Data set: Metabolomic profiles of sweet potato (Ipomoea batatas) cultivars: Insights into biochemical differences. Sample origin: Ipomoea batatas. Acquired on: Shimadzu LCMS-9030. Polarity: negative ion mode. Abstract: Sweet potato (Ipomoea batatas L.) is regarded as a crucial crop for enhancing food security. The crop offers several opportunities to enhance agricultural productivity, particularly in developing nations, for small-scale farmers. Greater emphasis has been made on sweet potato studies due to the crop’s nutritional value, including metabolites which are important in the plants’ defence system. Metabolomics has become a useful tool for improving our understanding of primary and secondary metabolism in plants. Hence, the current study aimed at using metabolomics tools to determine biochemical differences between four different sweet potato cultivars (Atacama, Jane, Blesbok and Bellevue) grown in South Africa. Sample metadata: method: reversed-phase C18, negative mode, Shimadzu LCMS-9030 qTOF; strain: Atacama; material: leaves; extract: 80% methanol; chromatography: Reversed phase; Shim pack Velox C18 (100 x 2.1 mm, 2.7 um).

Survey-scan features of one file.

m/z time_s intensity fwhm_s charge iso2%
193.3250 238 2.0e3 3 - -
193.2745 238 1.8e3 3 - -
519.0926 238 1.6e3 5 2 -
829.2204 238 1.3e3 9 - -
193.8320 238 1.3e3 2 - -
462.1133 238 1.2e3 4 - -
475.1219 238 1.1e3 12 - -
488.9815 239 3.1e3 15 - -
692.1703 239 3.0e3 4 - -
193.3432 239 2.9e3 4 - -
193.3747 239 2.8e3 4 - -
558.0651 239 2.4e3 5 1 -
440.0207 239 2.4e3 4 1 -
193.5677 239 1.9e3 4 - -
415.1531 239 1.5e3 5 - -
623.1586 239 1.4e3 6 - -
427.1253 239 1.4e3 4 - -
669.1831 239 1.3e3 5 - -
193.6675 239 1.2e3 4 - -
193.3619 239 2.6e3 4 - -
193.4122 239 2.4e3 3 3 -
823.2147 239 2.3e3 5 1 38
193.4454 239 1.9e3 3 - -
815.1756 239 1.6e3 5 - -
193.7009 239 1.3e3 4 - -
745.2639 239 1.3e3 6 - -
395.0957 239 1.2e3 6 - -
461.1102 239 4.0e3 6 - -
435.0763 239 3.6e3 4 1 -
567.1771 239 2.5e3 5 1 -
559.1459 239 1.6e3 5 - -
453.1432 239 1.5e3 7 - -
771.1855 239 1.5e3 1 - -
193.9956 239 1.3e3 5 - -
847.2072 239 1.2e3 3 - -
193.8962 239 1.1e3 5 - -
969.2940 239 1.0e3 4 - -
708.1668 239 4.5e3 17 - -
244.9865 239 2.0e3 11 - -
601.1605 239 1.8e3 6 - -
719.1674 239 1.6e3 5 - -
661.1793 239 1.3e3 4 - -
513.1049 239 4.2e3 10 - -
134.0359 239 2.5e3 5 - -
132.9979 239 2.2e3 5 - -
327.0885 239 2.1e3 4 - -
497.1101 239 2.0e3 7 1 -
673.1229 239 1.8e3 8 1 -
229.0275 239 1.4e3 6 - -
897.2876 239 1.4e3 4 - -
835.2018 239 1.1e3 4 - -
318.0740 240 1.9e3 4 - -
647.1433 240 1.9e3 8 1 -
681.1808 240 1.8e3 6 - -
851.1657 240 1.3e3 4 - -
204.0084 240 1.2e3 11 - -
193.0141 240 3.7e3 2 - -
671.2001 240 2.4e3 5 1 -
490.1084 240 2.1e3 5 - -
787.1606 240 2.0e3 6 1 -
710.1762 240 1.2e3 7 - -
833.1983 240 3.9e3 4 1 -
579.1362 240 2.0e3 6 - -
659.2597 240 1.4e3 6 - -
547.2404 240 3.7e3 6 1 -
611.1812 240 2.5e3 6 1 -
531.1480 240 1.4e3 3 - -
543.1170 240 1.2e3 2 - -
309.1017 240 1.1e3 11 - -
845.2006 241 2.1e3 6 1 -
345.1093 241 1.8e3 4 - -
583.0680 241 1.6e3 5 2 -
509.1697 241 1.6e3 4 - -
352.9976 241 1.5e3 2 - -
690.1476 241 1.1e3 7 - -
771.1759 241 1.1e3 2 - -
236.9791 241 3.1e3 49 - -
439.1620 241 2.9e3 5 - -
430.1547 241 2.3e3 5 - -
287.0960 241 2.1e3 7 - -
597.1240 241 2.1e3 4 - -
571.0777 241 2.0e3 4 1 -
699.1366 241 1.6e3 5 - -
675.1356 241 1.5e3 13 - -
453.1777 241 1.2e3 2 - -
627.1090 241 1.0e3 5 - -
885.1934 241 1.9e3 5 1 -
691.1327 241 4.4e3 8 1 -
522.2648 241 3.8e3 12 1 -
703.1320 241 3.1e3 14 - -
701.1310 241 2.2e3 7 1 -
511.0906 241 1.3e3 11 - -
580.1435 241 1.1e3 4 - -
957.2297 241 1.1e3 4 - -
519.1175 242 2.2e3 1 - -
855.1982 242 1.7e3 2 - -
803.2224 242 1.6e3 4 - -
691.2634 242 1.5e3 6 - -
440.1662 242 1.2e3 4 - -
725.1624 242 1.2e3 4 - -
995.2310 242 1.2e3 4 - -
849.1438 242 1.1e3 2 - -
806.2049 242 1.1e3 4 - -
497.3355 242 2.5e3 4 1 -
705.1474 242 2.1e3 15 1 -
817.2976 242 1.9e3 4 - -
519.2458 242 3.8e3 8 - -
841.2566 242 1.8e3 4 - -
475.2559 242 2.7e3 12 1 -
682.2240 242 2.6e3 6 1 -
519.1476 242 1.9e3 4 - -
866.2210 242 1.7e3 2 - -
431.1363 242 1.5e3 4 - -
543.1152 242 1.2e3 3 - -
549.2556 243 4.4e3 5 - -
369.1206 243 2.6e3 9 - -
385.1528 243 1.1e3 8 - -
577.1936 243 2.8e3 6 - -
520.2472 243 1.7e3 5 - -
719.4286 243 1.5e3 3 1 -
512.0950 243 1.2e3 11 - -
842.2591 243 1.1e3 2 - -
805.2033 243 2.4e3 4 - -
597.2203 243 2.2e3 6 1 -
433.2087 243 2.2e3 6 1 -
499.1864 243 1.8e3 2 - -
640.1778 243 1.4e3 4 - -
597.3881 243 1.3e3 4 - -
508.2908 243 1.1e3 4 - -
477.2350 243 3.3e3 6 1 -
975.2614 243 1.7e3 5 1 -
567.1187 243 1.5e3 8 - -
408.0164 243 1.3e3 28 - -
949.3193 243 1.2e3 3 - -
565.2295 243 1.2e3 5 - -
614.1984 243 1.1e3 4 - -
289.0738 243 2.2e3 5 - -
961.2463 243 2.1e3 5 1 -
239.1291 243 1.6e3 4 - -
731.1877 243 1.5e3 5 - -
550.2590 243 1.5e3 6 - -
751.2516 243 1.2e3 4 - -
787.3444 243 1.2e3 3 - -
282.1431 243 1.1e3 4 - -
499.2060 244 2.9e3 1 - -
625.1425 244 2.9e3 5 - -
639.1763 244 2.7e3 5 - -
557.1720 244 1.9e3 3 - -
495.1517 244 1.6e3 5 - -
431.1917 244 1.1e3 12 - -
903.4456 244 1.5e3 5 1 -
289.1119 244 1.4e3 5 - -
781.3214 244 1.1e3 3 - -
609.2197 244 2.2e3 6 - -
741.2453 244 1.8e3 2 - -
799.2123 244 1.5e3 4 - -
639.1382 244 1.2e3 7 - -
817.1883 244 1.1e3 6 - -
314.9789 244 3.1e3 1 - -
685.1727 244 2.6e3 7 - -
613.1978 244 2.6e3 7 - -
551.2712 244 1.4e3 9 - -
685.0905 244 1.4e3 4 - -
500.1004 244 1.3e3 5 2 -
515.2263 244 1.3e3 2 - -
913.1444 245 4.1e3 4 1 -
351.0956 245 3.1e3 6 - -
780.3215 245 2.1e3 4 - -
397.1522 245 1.3e3 15 - -
636.2396 245 1.2e3 9 - -
921.2502 245 1.1e3 5 - -
499.2034 245 3.6e3 2 1 -
563.2147 245 2.0e3 8 - -
859.1062 245 1.8e3 4 - -
908.2393 245 1.6e3 4 1 -
707.2493 245 1.3e3 3 - -
915.2615 245 1.3e3 6 1 -
971.3204 245 1.3e3 4 - -
741.2533 245 1.5e3 4 - -
869.1954 245 1.5e3 2 - -
557.2243 245 1.4e3 5 - -
652.2173 245 1.3e3 6 - -
229.1445 245 1.3e3 5 - -
643.0630 245 1.2e3 6 - -
765.2097 245 4.1e3 6 - -
433.2452 245 3.1e3 7 - -
813.2295 245 1.5e3 5 1 -
661.1616 245 1.2e3 6 - -
411.2032 246 3.5e3 4 1 -
907.2358 246 3.4e3 4 - -
329.0669 246 1.7e3 6 - -
462.9965 246 1.5e3 7 - -
579.1497 246 1.5e3 6 1 -
933.1200 246 1.2e3 6 1 -
681.1687 246 1.1e3 3 - -
949.2394 246 1.1e3 4 - -
472.0866 246 1.2e3 4 - -
827.0222 246 1.2e3 4 - -
635.2362 246 2.6e3 9 - -
519.1461 246 1.4e3 3 - -
851.2101 246 1.4e3 4 - -
813.0066 246 1.3e3 4 - -
407.1862 246 1.3e3 6 - -
593.1920 246 1.1e3 9 - -
787.2881 246 1.1e3 5 - -
437.1462 246 1.0e3 5 - -
314.9826 246 4.3e3 3 - -
555.2087 246 2.3e3 3 - -
435.1290 246 2.2e3 7 - -
509.1633 246 1.9e3 3 - -
923.3572 246 1.7e3 4 1 -
767.2201 246 1.6e3 6 - -
727.2479 246 1.5e3 4 - -
875.2200 246 1.4e3 2 - -
829.2614 246 1.3e3 6 - -
507.1486 246 1.2e3 5 - -
867.3307 247 2.9e3 4 1 -
845.3833 247 2.0e3 5 1 -
829.3113 247 1.7e3 7 - -
941.1500 247 1.5e3 4 - -
443.0485 247 1.4e3 5 - -
445.1518 247 1.3e3 5 - -
509.1069 247 3.4e3 5 1 -
458.2123 247 3.0e3 5 - -
367.1405 247 2.9e3 4 - -
429.1714 247 2.5e3 7 - -
845.2502 247 2.5e3 4 1 -
766.2126 247 2.0e3 6 - -
641.2471 247 1.5e3 10 - -
915.2039 247 1.4e3 4 - -
512.9628 247 1.1e3 21 - -
434.2486 247 1.1e3 6 - -
249.0618 247 3.2e3 4 - -
479.1174 247 2.8e3 5 1 -
927.1608 247 2.5e3 6 1 -
416.9912 247 2.1e3 6 - -
913.4085 247 1.6e3 4 - -
383.1738 247 1.5e3 5 - -
735.1585 247 1.5e3 8 - -
578.1974 247 1.2e3 6 - -
353.0334 247 1.1e3 5 - -
466.0877 247 1.1e3 4 - -
829.1297 247 2.3e3 4 - -
541.0998 247 2.1e3 5 1 -
411.1313 247 1.7e3 5 - -
453.1430 247 1.6e3 7 - -
739.1805 247 1.4e3 7 - -
609.1912 247 1.4e3 3 - -
975.2397 247 1.2e3 2 - -
935.4355 247 1.1e3 4 - -
533.1315 247 1.9e3 5 - -
501.1403 247 1.7e3 5 - -
553.1699 247 1.4e3 5 - -
385.1870 247 1.4e3 5 - -
931.3267 247 1.3e3 3 1 -
557.1857 247 1.2e3 2 - -
627.1102 247 1.1e3 4 - -
535.1840 247 1.1e3 6 - -
675.1937 247 1.0e3 3 - -
473.0975 248 2.8e3 6 - -
545.2032 248 2.6e3 5 1 -
371.2086 248 1.4e3 4 - -
583.2066 248 1.2e3 8 - -
535.1054 248 1.1e3 4 - -
555.1870 248 3.2e3 3 - -
853.2247 248 2.6e3 4 1 32
493.1120 248 2.5e3 5 - -
496.9477 248 2.4e3 54 - -
533.1626 248 1.7e3 5 - -
548.2016 248 1.2e3 4 - -
465.2702 248 1.2e3 8 - -
839.3038 248 1.1e3 3 - -
891.3279 248 1.8e3 4 - -
973.3366 248 1.8e3 4 1 -
875.2088 248 1.4e3 4 - -
515.2171 248 1.3e3 3 - -
765.2667 248 1.3e3 3 - -
893.1830 248 1.3e3 4 - -
622.2041 248 1.1e3 4 - -
651.2337 248 1.1e3 5 - -
827.2479 248 1.1e3 4 - -
411.1664 248 2.9e3 4 1 -
507.2811 248 1.2e3 7 - -
473.5965 248 1.2e3 5 - -
915.4241 249 2.8e3 3 1 -
398.1317 249 1.9e3 4 - -
377.1821 249 1.6e3 11 - -
511.9663 249 1.3e3 47 - -
569.1921 249 1.3e3 4 - -
609.2156 249 1.1e3 2 - -
875.3939 249 1.0e3 4 - -
391.1981 249 3.6e3 4 1 -
493.1834 249 2.0e3 6 - -
659.2416 249 1.5e3 8 - -
621.3132 249 1.4e3 7 - -
419.2290 249 1.3e3 5 - -
575.2686 249 1.3e3 7 - -
637.2498 249 1.3e3 9 - -
523.1843 249 1.2e3 12 - -
333.1091 249 1.9e3 4 - -
539.1914 249 1.8e3 6 - -
617.2850 249 1.5e3 6 - -
689.2476 249 1.5e3 8 - -
704.1366 249 1.4e3 14 - -
521.1989 249 1.3e3 6 - -
596.2955 249 1.2e3 3 - -
593.2814 249 2.7e3 6 1 -
547.1966 249 2.4e3 9 - -
525.1989 249 1.7e3 8 - -
579.2874 249 1.3e3 6 - -
557.1973 249 1.1e3 1 - -
495.1913 250 3.1e3 10 - -
369.0623 250 2.9e3 5 - -
637.2878 250 2.8e3 4 - -
823.5578 250 2.2e3 3 1 -
623.1608 250 1.5e3 5 - -
667.3190 250 1.3e3 6 - -
655.2276 250 1.1e3 4 - -
462.2432 250 3.5e3 11 - -
603.2103 250 2.3e3 6 1 -
725.3434 250 2.3e3 7 - -
481.1731 250 1.7e3 9 - -
291.0909 250 1.3e3 5 - -
221.0667 250 1.2e3 8 - -
523.2669 250 1.2e3 4 - -
459.1876 250 2.7e3 5 - -
705.2441 250 1.2e3 2 - -
469.2208 250 2.9e3 9 1 53
546.1345 250 2.8e3 8 - -
374.1913 250 1.7e3 5 - -
610.2056 250 1.5e3 6 - -
591.2469 250 1.4e3 9 - -
453.0781 250 1.2e3 2 - -
835.3448 250 1.1e3 4 - -
513.2030 250 3.6e3 6 1 -
621.1475 250 2.6e3 4 1 -
678.5018 250 2.5e3 4 - -
611.2032 250 1.3e3 5 - -
595.1419 250 1.2e3 5 - -
945.5977 251 3.8e3 3 1 -
477.1047 251 3.1e3 4 1 -
615.2694 251 1.8e3 5 - -
581.2648 251 1.7e3 6 - -
989.6240 251 1.1e3 3 1 -
711.3982 251 3.2e3 4 1 -
679.2628 251 1.3e3 9 - -
607.2983 251 1.2e3 11 - -
725.1750 251 1.2e3 2 - -
725.2438 251 1.0e3 3 - -
389.2550 251 1.6e3 6 - -
665.2957 251 1.6e3 2 - -
596.3062 251 1.2e3 3 - -
595.2819 251 3.5e3 10 - -
791.4923 251 2.4e3 4 1 -
409.1187 251 1.5e3 3 - -
759.4814 251 1.1e3 3 - -
947.6014 251 1.1e3 3 - -
775.4741 252 2.6e3 4 - -
887.4516 252 2.0e3 4 1 -
423.1679 252 1.7e3 4 1 -
225.0616 252 1.5e3 26 - -
576.2333 252 1.5e3 4 2 -
523.2211 252 1.4e3 2 - -
470.1702 252 1.4e3 6 - -
709.2536 252 1.3e3 5 - -
831.3255 252 1.2e3 2 - -
570.2367 252 2.0e3 3 - -
409.1660 252 1.7e3 9 - -
408.1210 252 1.5e3 4 - -
733.2914 252 1.4e3 4 - -
789.4832 252 1.2e3 3 - -
724.2399 252 1.1e3 2 - -
328.9972 252 2.1e3 1 - -
584.2436 252 1.6e3 5 - -
907.1998 252 1.3e3 4 1 -
619.2826 252 1.1e3 3 - -
469.1680 252 4.4e3 6 - -
621.2686 252 1.3e3 1 - -
751.1900 253 1.7e3 5 1 -
649.3082 253 1.6e3 10 - -
973.1388 253 1.1e3 4 1 -
385.0934 253 2.1e3 5 - -
596.2820 253 1.4e3 7 - -
571.2347 253 2.2e3 12 - -
275.1139 253 2.0e3 4 - -
621.2784 253 1.3e3 4 - -
410.5270 253 1.0e3 5 - -
533.2068 253 2.8e3 8 - -
319.1667 253 1.7e3 4 - -
603.3039 253 1.1e3 7 - -
271.0251 253 2.4e3 6 - -
919.1997 253 1.7e3 4 1 -
781.1088 253 1.6e3 4 - -
615.2111 253 1.4e3 6 - -
314.0434 254 4.2e3 6 - -
969.2998 254 1.4e3 5 1 -
467.2144 254 3.9e3 5 1 -
281.1066 254 1.6e3 5 - -
911.2675 254 1.4e3 5 - -
431.0067 254 4.0e3 6 1 -
